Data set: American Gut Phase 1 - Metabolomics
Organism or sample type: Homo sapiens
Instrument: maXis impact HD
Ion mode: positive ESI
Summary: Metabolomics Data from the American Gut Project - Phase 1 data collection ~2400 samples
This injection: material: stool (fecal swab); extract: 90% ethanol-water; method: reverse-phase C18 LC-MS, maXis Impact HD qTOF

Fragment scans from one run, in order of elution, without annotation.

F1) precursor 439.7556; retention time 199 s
87.043	68
89.060	999
90.063	77
102.067	58
124.082	30
131.071	46
133.085	688
134.090	56
144.077	303
155.101	59
166.091	368
167.094	32
177.113	273
178.119	48
188.103	327
199.126	61
200.126	36
210.117	212
221.136	90
232.133	115
243.153	43
254.144	60

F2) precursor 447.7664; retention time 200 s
89.060	999
102.067	112
124.080	97
133.086	977
134.088	85
144.078	160
155.103	73
166.092	250
177.113	411
188.103	290
199.123	115
210.117	245
221.140	190
232.130	235
233.068	67
254.142	84
276.155	77
428.263	85
428.771	83
437.280	67
439.254	530
439.754	171

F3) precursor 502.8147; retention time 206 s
87.043	199
89.060	712
124.081	85
131.072	65
133.086	999
144.078	130
155.098	148
166.090	210
175.096	72
177.113	535
178.116	56
188.104	359
199.127	186
210.118	116
221.138	270
232.131	172
243.154	93
265.165	153
283.175	69
441.270	64
494.302	83
501.259	275

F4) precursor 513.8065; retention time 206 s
89.060	999
124.083	130
133.085	753
134.091	160
144.079	222
166.088	184
177.114	395
188.101	402
210.117	358
219.123	108
221.140	217
232.130	257
254.147	240
298.174	123
491.228	139
494.299	248
502.815	132
505.293	612
505.795	410
506.293	114
511.174	129
513.806	290

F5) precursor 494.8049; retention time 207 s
80.057	143
87.042	75
89.060	717
124.079	170
133.086	999
134.090	68
146.093	53
155.097	126
164.105	48
177.113	671
178.112	46
199.127	206
220.972	81
221.139	312
239.151	41
243.153	59
267.114	45
309.191	45
347.078	57
365.083	50
475.195	61
493.218	57

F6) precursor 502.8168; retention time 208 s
80.055	213
89.035	99
89.060	999
102.067	118
131.068	116
133.086	941
144.078	182
155.098	190
164.934	85
166.089	190
177.112	873
188.106	232
199.126	199
206.115	114
220.127	97
221.140	430
243.152	161
265.167	242
316.172	87
451.240	91
501.133	95
501.235	110

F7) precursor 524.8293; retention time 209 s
87.047	83
89.059	999
124.080	167
131.070	95
133.086	953
144.079	255
155.098	167
166.090	161
177.112	486
188.104	280
199.128	135
210.125	107
221.140	347
232.130	113
243.150	208
254.141	107
265.164	86
274.183	120
516.321	129
523.235	152
523.284	427
524.836	94

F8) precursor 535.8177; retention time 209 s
89.060	831
122.065	129
131.069	172
133.085	999
144.078	236
166.096	273
177.111	541
199.121	213
210.115	326
221.138	355
232.131	267
243.151	135
254.142	254
276.156	279
298.684	123
524.827	256
525.332	308
525.824	127
527.308	646
527.809	357
528.313	160
535.820	601

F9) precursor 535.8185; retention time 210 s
89.060	787
102.069	194
133.086	999
144.077	204
146.095	102
155.099	130
164.106	112
177.110	232
193.052	89
210.115	90
221.139	335
232.130	258
237.133	85
276.154	96
516.324	96
516.818	140
524.837	147
527.307	354
527.817	85
528.304	308
534.220	93
535.820	306

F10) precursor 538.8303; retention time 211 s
80.055	190
89.060	974
90.064	151
102.068	226
124.083	274
131.073	126
133.085	999
155.101	266
168.105	93
177.113	856
179.120	83
188.112	80
199.126	472
210.117	83
221.140	523
222.145	86
243.151	351
265.161	106
327.215	115
527.311	125
536.293	126
536.336	136

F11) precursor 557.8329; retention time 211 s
80.057	157
87.044	152
89.058	640
90.063	232
111.069	140
133.086	999
166.094	152
177.112	909
188.100	163
199.127	193
222.146	140
254.144	297
276.158	203
342.196	177
437.236	124
527.814	138
546.847	412
547.349	232
549.321	564
549.817	380
555.349	154
557.828	681

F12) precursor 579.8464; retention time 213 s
89.060	459
133.084	850
144.079	399
177.112	527
188.104	298
199.126	144
210.118	318
221.138	126
254.139	225
256.199	149
298.178	169
550.316	111
563.274	121
568.852	313
569.365	204
571.349	204
571.835	694
572.337	288
577.366	278
577.863	119
578.321	134
579.849	999

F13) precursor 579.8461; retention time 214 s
89.060	999
90.062	97
124.081	230
133.088	656
134.083	105
155.098	140
166.089	90
177.112	523
178.119	102
188.103	131
199.126	140
221.141	198
232.125	116
254.145	248
265.159	97
307.185	91
568.851	155
571.333	259
571.841	209
577.875	112
578.321	117
579.853	355

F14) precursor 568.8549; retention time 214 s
80.055	214
89.060	726
133.087	999
134.092	123
147.098	167
161.115	141
164.106	149
177.113	524
178.115	126
189.044	123
210.112	141
221.134	132
243.155	243
265.160	108
353.218	117
406.722	108
511.140	138
521.156	114
565.368	141
566.300	105
567.300	123
567.340	108

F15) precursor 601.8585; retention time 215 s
89.059	517
133.085	999
144.075	346
147.021	119
157.089	125
166.085	170
177.112	238
206.118	116
221.135	360
254.143	659
255.153	116
298.171	221
320.177	122
509.849	128
523.275	136
590.859	244
591.370	145
593.346	587
593.848	570
594.349	236
599.879	148
601.863	815

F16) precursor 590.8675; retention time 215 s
80.058	102
87.044	91
89.058	664
111.058	116
131.072	105
133.086	999
144.079	203
177.111	303
199.127	109
210.114	186
219.131	116
221.143	314
222.149	100
243.152	170
245.142	121
265.159	154
331.176	100
339.716	121
582.366	214
587.829	107
589.256	140
589.313	484

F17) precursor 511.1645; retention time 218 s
160.114	105
206.144	101
244.124	79
259.095	93
261.130	93
275.060	257
276.063	203
276.962	81
279.120	111
293.068	999
294.068	87
295.166	87
311.076	209
346.069	111
385.055	101
393.110	73
430.325	138
431.487	85
472.303	81
508.757	81
509.368	87
511.161	630

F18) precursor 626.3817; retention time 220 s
89.061	109
133.086	107
166.090	47
177.112	40
180.103	30
199.118	30
248.917	30
265.162	29
274.935	44
292.929	32
301.154	29
305.150	35
331.958	31
393.970	36
394.971	34
468.244	33
486.278	41
541.009	42
559.025	32
623.032	999
623.888	35
624.036	253

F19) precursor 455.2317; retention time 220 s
89.062	16
97.067	17
111.117	999
112.120	70
113.097	21
127.115	34
129.127	102
130.134	19
134.092	13
177.110	36
210.089	16
264.015	14
309.102	118
310.096	23
311.163	15
419.217	61
420.214	29
430.526	13
437.217	21
452.920	28
453.142	14
453.239	34

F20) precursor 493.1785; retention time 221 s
133.085	82
165.087	242
168.118	67
185.089	70
201.084	82
265.103	254
266.114	145
301.094	131
345.063	173
363.073	126
394.311	89
396.327	424
397.333	119
414.337	349
473.182	341
474.182	105
474.358	999
475.293	79
475.361	263
491.160	119
491.193	252
493.175	312

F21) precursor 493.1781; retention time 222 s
115.074	21
165.089	23
174.934	20
183.105	17
201.082	25
210.957	24
251.121	17
265.103	89
345.062	44
396.326	622
397.331	161
398.343	26
414.336	999
415.339	251
416.345	37
473.176	44
474.188	31
474.358	125
475.178	26
475.366	39
491.154	17
491.192	32

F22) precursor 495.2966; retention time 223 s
198.966	15
371.070	13
381.303	15
396.326	633
397.329	185
398.332	23
414.337	999
415.340	301
416.345	44
474.353	28
475.357	17
495.296	213

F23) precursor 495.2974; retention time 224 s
371.077	11
396.326	586
397.330	177
398.332	34
414.337	999
415.341	261
416.344	40
461.260	15
479.266	19
493.173	24
495.296	215

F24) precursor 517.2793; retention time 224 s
115.075	76
143.082	41
176.111	35
188.106	66
310.130	61
333.148	38
342.148	37
349.188	44
366.335	51
368.335	45
381.156	37
382.305	54
396.328	887
397.329	309
398.332	46
412.328	39
418.298	50
420.334	44
429.103	47
438.339	114
515.178	37
517.280	999

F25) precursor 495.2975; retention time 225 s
89.061	18
135.113	15
147.119	12
192.951	19
210.962	13
247.166	16
301.091	21
339.072	18
368.327	13
383.073	13
396.327	596
397.330	158
398.334	48
414.337	999
415.342	298
416.344	54
461.253	28
474.361	15
479.263	75
480.268	13
493.180	82
495.296	230

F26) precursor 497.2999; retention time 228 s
89.058	189
133.088	170
177.111	224
185.133	141
198.968	128
215.128	705
219.086	151
221.137	136
242.956	130
309.193	121
371.074	175
396.325	156
398.344	136
414.332	121
416.353	999
417.352	215
461.260	121
479.289	394
494.296	224
495.155	209
495.294	219
497.307	181

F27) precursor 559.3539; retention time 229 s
89.060	139
125.095	41
126.094	36
133.088	87
197.124	45
215.128	999
216.131	124
223.133	35
259.151	142
260.155	32
303.178	136
304.176	32
347.204	135
391.243	44
435.266	36
479.284	40
523.310	205
524.315	68
541.322	339
542.339	58
543.323	46
559.354	213

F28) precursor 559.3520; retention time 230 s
78.048	30
87.046	41
89.059	115
125.096	51
133.087	36
197.121	111
215.129	999
216.131	246
241.147	31
259.155	107
303.181	113
347.204	48
348.207	29
435.258	42
523.310	225
524.308	94
541.322	186
542.326	76
556.326	29
557.315	49
557.669	42
559.352	117

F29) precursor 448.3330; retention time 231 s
79.050	13
109.099	12
122.098	13
127.114	12
128.071	55
131.089	14
140.103	12
149.131	15
156.104	13
157.076	15
159.116	13
168.103	14
255.212	27
273.231	27
412.359	13
428.315	152
429.322	41
430.248	17
430.332	999
431.333	261
432.338	50
446.324	36

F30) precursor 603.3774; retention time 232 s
87.043	28
89.059	98
133.088	63
177.112	59
197.117	37
199.141	25
215.128	999
216.134	46
217.132	43
241.146	26
259.154	103
301.160	45
303.183	120
347.206	41
391.229	36
419.228	28
567.339	186
568.343	61
585.345	185
586.353	66
597.550	24
603.377	205
